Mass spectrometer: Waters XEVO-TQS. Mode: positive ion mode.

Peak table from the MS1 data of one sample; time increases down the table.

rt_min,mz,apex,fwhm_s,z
2.19,101.213,2.8e6,135,-
2.19,283.267,2.8e6,33,-
2.19,235.691,2.7e6,37,-
2.19,69.192,2.6e6,22,-
2.19,172.168,2.3e6,18,-
2.19,126.253,2.3e6,12,-
2.19,283.075,1.9e6,10,-
2.23,128.110,5.3e6,14,-
2.23,148.666,4.6e6,20,-
2.23,127.790,4.6e6,22,-
2.23,125.933,3.9e6,24,-
2.23,282.819,3.1e6,10,-
2.23,117.671,3.0e6,24,-
2.23,113.701,2.9e6,92,-
2.23,172.040,2.2e6,27,-
2.26,149.115,5.2e6,29,-
2.26,148.602,5.1e6,16,-
2.26,148.730,4.9e6,49,-
2.26,149.307,4.5e6,18,-
2.26,149.179,4.3e6,77,-
2.26,194.261,4.2e6,116,-
2.26,177.547,3.9e6,84,-
2.26,193.941,3.8e6,53,-
2.26,199.063,3.5e6,114,-
2.26,282.371,3.1e6,20,-
2.26,172.104,3.0e6,22,-
2.29,101.149,2.4e6,16,-
2.29,233.642,2.0e6,20,-
2.33,216.993,5.7e6,12,-
2.33,217.121,5.6e6,14,-
2.33,217.057,5.4e6,18,-
2.33,216.865,5.4e6,14,-
2.33,216.801,4.8e6,14,-
2.33,217.249,4.7e6,14,-
2.33,216.673,4.6e6,14,-
2.33,216.929,4.4e6,22,-
2.33,217.377,4.4e6,10,-
2.33,216.737,4.4e6,10,-
2.33,353.123,4.0e6,14,-
2.33,353.251,3.9e6,22,-
